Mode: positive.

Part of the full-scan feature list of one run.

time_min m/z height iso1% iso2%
3.81 101.016 2.3e1 - -
3.84 602.137 2.5e1 - -
3.86 404.178 2.1e2 - -
3.86 669.154 2.0e2 - -
3.86 440.067 1.7e2 - -
3.86 830.222 1.6e2 - -
3.86 176.981 1.4e2 - -
3.86 387.148 1.2e2 - -
3.86 224.083 9.5e1 - -
3.86 409.132 6.5e1 - -
3.86 773.283 5.6e1 - -
3.86 385.137 3.7e1 - -
3.86 223.075 2.9e1 - -
3.88 386.144 1.9e2 - -
3.88 208.083 1.8e2 - -
3.88 487.082 6.0e1 - -
3.89 595.204 1.9e2 - -
3.89 141.969 3.7e1 - -
3.93 330.051 1.1e2 - -
3.95 757.261 7.2e1 - -
3.96 160.087 2.6e2 - -
3.96 399.148 1.3e2 - -
3.96 237.085 9.1e1 - -
3.98 355.137 2.4e1 - -
4.00 611.196 2.0e3 31 -
4.00 207.077 3.6e2 - -
4.00 404.180 1.9e2 - -
4.00 440.069 6.9e1 - -
4.00 278.048 4.9e1 - -
4.00 527.134 4.2e1 - -
4.00 1257.432 4.2e1 - -
4.01 176.982 4.6e1 - -
4.01 505.060 4.1e1 - -
4.01 224.080 3.5e1 - -
4.05 207.152 5.1e1 - -
4.08 182.974 2.1e1 - -
4.10 142.999 2.1e1 - -
4.12 757.261 1.0e2 - -
4.12 141.003 3.8e1 - -
4.12 128.961 2.1e1 - -
4.13 130.977 2.2e1 - -
4.17 1343.426 2.9e2 63 -
4.17 1346.442 3.5e1 - -
4.17 1181.384 2.4e1 - -
4.18 133.984 3.0e1 - -
4.20 145.966 5.8e1 - -
4.22 193.062 1.3e2 - -
4.22 140.962 4.2e1 - -
4.22 113.971 3.8e1 - -
4.29 595.202 5.3e3 31 8
4.29 623.155 2.7e2 - -
4.29 697.132 2.0e2 34 -
4.29 723.083 2.3e1 - -
4.30 236.197 3.1e2 - -
4.30 127.046 2.6e1 - -
4.32 379.081 6.1e1 - -
4.34 546.089 3.4e1 - -
4.35 625.214 5.6e2 - -
4.35 627.220 5.3e1 - -
4.35 111.026 2.7e1 - -
4.37 741.258 3.8e1 - -
4.37 141.970 3.6e1 - -
4.44 128.960 2.5e1 - -
4.47 145.963 6.1e1 - -
4.49 141.004 4.1e1 - -
4.51 138.988 5.6e1 - -
4.52 113.971 3.8e1 - -
4.54 160.087 4.5e2 - -
4.56 535.031 4.5e2 - -
4.56 537.028 2.4e2 - -
4.56 130.074 1.0e2 - -
4.56 425.047 3.9e1 - -
4.63 635.132 5.4e1 - -
4.63 694.168 5.1e1 - -
4.63 129.065 2.4e1 - -
4.64 579.205 6.2e3 24 7
4.64 433.137 1.5e3 25 -
4.64 530.091 2.6e2 25 -
4.64 632.120 9.1e1 - -
4.64 683.136 4.9e1 - -
4.64 111.027 3.6e1 - -
4.68 101.972 4.6e1 - -
4.69 184.998 5.9e1 - -
4.74 145.965 5.6e1 - -
4.74 154.979 2.6e1 - -
4.76 558.315 3.5e2 41 -
4.78 133.983 3.1e1 - -
4.80 186.972 5.3e1 - -
4.80 141.002 4.5e1 - -
4.81 139.997 3.5e1 - -
4.86 140.962 4.7e1 - -
4.90 512.242 3.9e1 - -
4.93 1077.229 1.5e3 50 -
4.93 737.130 1.2e3 33 -
4.93 647.164 7.4e2 35 -
4.93 340.098 6.2e2 - -
4.93 208.086 4.4e2 - -
4.93 341.105 3.3e2 - -
4.93 394.066 2.9e2 - -
4.93 735.126 2.6e2 - -
4.93 175.050 2.4e2 - -
4.93 353.039 2.4e2 - -
4.93 740.129 2.1e2 69 -
4.93 231.990 2.1e2 11 36
4.93 358.134 1.9e2 - -
4.93 438.059 1.5e2 - -
4.93 679.192 1.1e2 - -
4.93 225.091 1.1e2 - -
4.93 734.123 8.7e1 - -
4.93 440.055 7.5e1 - -
4.93 517.162 5.9e1 - -
4.93 477.071 4.3e1 - -
4.95 436.206 4.5e2 - -
4.95 817.198 2.3e2 - -
4.95 816.202 1.8e2 - -
4.95 339.094 1.4e2 - -
4.95 441.164 1.4e2 - -
4.95 325.075 9.2e1 - -
4.95 436.050 7.6e1 - -
4.95 179.083 5.2e1 - -
4.95 723.105 2.3e1 - -
4.98 139.994 2.8e1 - -
5.00 339.089 1.1e2 - -
5.02 207.074 1.1e3 - -
5.02 397.031 5.0e2 - -
5.02 358.134 2.7e2 - -
5.02 399.027 1.9e2 - -
5.02 435.048 1.5e2 - -
5.02 431.054 4.1e1 - -
5.02 372.151 3.7e1 - -
5.05 182.974 2.1e1 - -
5.07 552.048 4.9e2 22 55
5.07 550.048 5.2e1 - -
5.10 113.972 5.5e1 - -
5.15 145.963 5.5e1 - -
5.17 186.971 5.7e1 - -
5.20 140.964 5.1e1 - -
5.20 137.973 4.2e1 - -
5.22 114.976 2.5e1 - -
5.24 182.978 2.4e1 - -
5.25 125.974 2.6e1 - -
5.27 138.988 6.5e1 - -
5.27 139.996 3.5e1 - -
5.31 145.966 5.0e1 - -
5.37 111.026 8.5e1 - -
5.37 154.976 2.7e1 - -
5.39 184.998 5.7e1 - -
5.41 135.979 2.4e1 - -
5.44 108.970 2.2e1 - -
5.46 445.075 7.1e1 - -
5.48 575.210 9.2e2 34 8
5.48 592.215 1.7e2 - -
5.48 207.078 1.6e2 - -
5.48 697.143 2.9e1 - -
5.49 145.962 6.2e1 - -
5.49 112.023 3.3e1 - -
5.49 130.977 2.3e1 - -
5.49 112.965 2.1e1 - -
5.51 128.960 2.2e1 - -
5.53 141.001 4.8e1 - -
5.53 130.974 2.1e1 - -
5.58 140.960 4.1e1 - -
5.61 108.969 2.3e1 - -
5.63 141.005 4.5e1 - -
5.65 182.975 2.2e1 - -
5.68 145.963 5.3e1 - -
5.70 139.998 3.5e1 - -
5.70 114.980 2.1e1 - -
5.71 141.968 4.8e1 - -
5.78 576.200 2.2e1 - -
5.80 369.139 5.3e2 - -
5.80 207.078 1.3e2 - -
5.80 443.077 8.9e1 - -
5.80 695.156 6.1e1 - -
5.80 445.072 4.1e1 - -
5.82 187.940 2.7e1 - -
5.83 141.002 4.2e1 - -
5.83 112.965 2.1e1 - -
5.87 186.969 4.8e1 - -
5.87 114.970 3.3e1 - -
5.90 137.974 4.7e1 - -
5.90 125.973 3.4e1 - -
5.92 113.971 4.0e1 - -
5.92 182.973 2.4e1 - -
5.93 140.962 6.2e1 - -
5.93 187.936 2.4e1 - -
5.95 117.967 8.9e1 11 -
5.95 139.994 3.6e1 - -
5.99 182.978 2.8e1 - -
5.99 130.975 2.4e1 - -
6.04 141.967 4.2e1 - -
6.04 369.140 3.1e1 - -
6.07 534.078 1.7e2 - -
6.07 236.128 1.1e2 - -
6.07 414.187 3.2e1 - -
6.09 111.025 5.5e1 - -
6.09 186.971 4.8e1 - -
6.09 550.070 3.2e1 - -
6.19 112.023 2.6e1 - -
6.24 575.204 7.9e1 28 -
6.26 207.078 4.1e1 - -
6.29 145.965 5.7e1 - -
6.31 114.976 2.4e1 - -
6.33 100.966 3.0e1 - -
6.36 543.238 3.4e1 - -
6.36 128.959 2.5e1 - -
6.43 154.976 3.1e1 - -
6.44 187.938 2.4e1 - -
6.50 135.979 2.6e1 - -
6.51 141.000 4.9e1 - -
6.51 128.961 2.2e1 - -
6.56 141.004 4.9e1 - -
6.56 142.998 2.5e1 - -
6.58 111.025 4.4e1 - -
6.63 145.960 6.3e1 - -
6.67 158.972 9.8e1 - -
6.68 111.025 6.3e1 - -
6.68 112.023 2.3e1 - -
6.70 137.974 4.7e1 - -
6.70 154.977 2.8e1 - -
6.70 187.937 2.8e1 - -
6.72 182.976 2.6e1 - -
6.73 141.004 3.6e1 - -
6.75 145.965 5.7e1 - -
6.75 113.972 5.2e1 - -
6.75 141.966 4.2e1 - -
6.78 101.973 4.5e1 - -
6.80 125.977 2.8e1 - -
6.82 141.969 4.3e1 - -
6.87 145.963 5.3e1 - -
6.92 141.001 4.1e1 - -
6.94 114.978 2.2e1 - -
7.02 130.975 2.3e1 - -
7.11 128.962 2.3e1 - -
7.13 139.995 3.6e1 - -
7.14 186.977 5.4e1 - -
7.14 182.974 2.5e1 - -
7.18 111.025 8.4e1 - -
7.18 112.023 3.9e1 - -
7.19 125.971 2.6e1 - -
7.19 114.976 2.6e1 - -
7.21 186.967 5.4e1 - -
7.23 141.001 4.7e1 - -
7.26 184.996 4.4e1 - -
7.28 187.937 2.7e1 - -
7.31 139.999 2.9e1 - -
7.35 117.968 9.6e1 - -
7.41 125.974 3.2e1 - -
7.43 186.979 5.8e1 - -
7.47 128.963 3.0e1 - -
7.48 141.004 4.5e1 - -
7.52 184.999 5.5e1 - -
7.53 182.978 2.3e1 - -
7.55 111.025 1.1e2 - -
7.55 112.024 5.5e1 - -
7.58 137.976 4.2e1 - -
7.58 185.934 2.2e1 - -
7.70 125.975 2.8e1 - -
7.70 187.939 2.8e1 - -
7.70 142.998 2.5e1 - -
7.77 141.969 5.5e1 - -
7.77 114.969 2.1e1 - -
7.81 186.967 4.2e1 - -
7.82 138.987 5.9e1 - -
7.84 140.960 4.6e1 - -
7.84 182.974 2.9e1 - -
7.86 145.964 5.6e1 - -
7.87 135.981 2.1e1 - -
7.94 184.998 5.4e1 - -
7.94 128.959 2.3e1 - -
8.01 111.025 8.2e1 - -
8.01 112.023 4.4e1 - -
8.08 154.978 2.7e1 - -
8.08 182.975 2.2e1 - -
8.09 521.156 2.8e1 - -
8.15 108.971 2.2e1 - -
8.16 409.013 3.1e1 - -
8.23 187.938 3.4e1 - -
8.23 182.972 2.4e1 - -
8.25 130.975 2.1e1 - -
8.28 140.963 4.6e1 - -
8.28 128.960 2.2e1 - -
8.32 228.211 6.6e1 - -
8.32 128.962 2.1e1 - -
8.33 111.025 9.0e1 - -
8.33 145.965 5.1e1 - -
8.33 112.024 4.5e1 - -
8.33 139.993 4.1e1 - -
8.38 115.972 1.9e2 - -
8.38 117.968 8.9e1 - -
8.38 112.963 2.3e1 - -
8.40 140.959 3.6e1 - -
8.43 141.003 4.1e1 - -
8.49 140.963 4.8e1 - -
8.52 182.976 2.9e1 - -
8.52 179.004 2.2e1 - -
8.54 184.936 2.1e1 - -
8.59 243.899 2.7e1 - -
8.67 141.968 5.0e1 - -
8.69 135.980 2.5e1 - -
8.71 111.026 9.2e1 - -
8.71 186.968 4.1e1 - -
8.71 112.023 3.7e1 - -
8.71 125.973 3.1e1 - -
8.74 141.003 4.9e1 - -
8.76 139.994 3.6e1 - -
8.77 139.998 4.4e1 - -
8.79 141.972 5.8e1 - -
8.79 125.976 2.1e1 - -
8.86 154.976 2.4e1 - -
8.93 113.972 7.3e1 - -
8.96 140.963 4.1e1 - -
9.00 154.974 2.9e1 - -
9.08 389.208 6.1e1 - -
9.08 490.138 3.4e1 - -
9.08 185.936 2.6e1 - -
9.08 482.124 2.4e1 - -
9.08 202.996 2.2e1 - -
9.10 111.026 1.2e2 - -
9.10 112.025 6.5e1 - -
9.10 369.189 3.1e1 - -
9.10 790.417 2.6e1 - -
9.11 243.899 2.8e1 - -
9.11 154.978 2.6e1 - -
9.15 100.019 6.3e1 - -
9.15 114.973 2.1e1 - -
9.20 418.247 1.5e2 29 7
9.22 323.061 8.7e1 - -
9.22 389.216 5.9e1 - -
9.22 281.122 4.4e1 - -
9.22 369.193 3.4e1 - -
9.22 355.126 2.5e1 - -
9.22 102.099 2.2e1 - -
9.23 387.201 1.1e3 28 -
9.23 121.073 1.8e2 13 -
9.23 474.277 1.7e2 - -
9.23 466.250 1.7e2 33 -
9.23 489.134 1.4e2 - -
9.23 404.230 1.3e2 - -
9.23 491.132 6.6e1 - -
9.23 267.139 6.5e1 - -
9.23 432.263 4.9e1 - -
9.23 325.059 3.6e1 - -
9.23 409.183 3.2e1 - -
9.23 222.064 3.1e1 - -
9.23 791.434 2.5e1 - -
9.23 415.155 2.4e1 - -
9.25 105.077 9.6e1 15 -
9.25 486.129 4.5e1 - -
9.25 288.306 2.1e1 - -
9.30 141.004 3.8e1 - -
9.30 140.960 3.3e1 - -
9.35 184.998 4.6e1 - -
9.39 141.968 5.5e1 - -
9.39 182.972 3.1e1 - -
9.42 111.025 1.2e2 - -
9.42 145.965 4.8e1 - -
9.42 112.023 4.6e1 - -
9.42 243.901 2.9e1 - -
9.44 140.964 5.2e1 - -
9.51 154.977 2.5e1 - -
9.52 141.000 3.9e1 - -
9.56 125.976 2.9e1 - -
9.57 145.964 5.1e1 - -
9.62 187.933 2.8e1 - -
9.68 184.997 5.3e1 - -
9.68 184.936 2.2e1 - -
9.69 112.024 3.3e1 - -
9.71 141.972 4.0e1 - -
9.71 154.976 2.7e1 - -
9.78 125.973 2.4e1 - -
9.79 101.973 4.2e1 - -
9.79 187.937 3.4e1 - -
9.79 243.902 2.9e1 - -
9.88 111.025 1.1e2 - -
9.90 112.024 2.8e1 - -
9.90 187.941 2.4e1 - -
9.97 145.963 5.1e1 - -
10.08 112.024 5.0e1 - -
10.08 137.975 3.6e1 - -
10.10 185.936 2.2e1 - -
10.12 182.974 2.4e1 - -
10.14 140.998 4.8e1 - -
10.24 297.265 3.2e1 - -
10.24 209.207 2.1e1 - -
10.27 154.975 2.3e1 - -
10.29 191.192 5.1e1 - -
10.29 135.126 4.9e1 - -
10.29 253.232 4.8e1 - -
10.29 112.969 2.2e1 - -
10.31 332.299 2.1e1 - -
10.41 140.966 3.3e1 - -
10.53 138.987 5.1e1 - -
10.59 140.961 3.1e1 - -
10.61 101.016 4.7e1 - -
10.63 141.970 4.4e1 - -
10.66 141.001 5.4e1 - -
10.66 182.976 2.2e1 - -
10.68 145.965 4.6e1 - -
10.70 125.974 2.6e1 - -
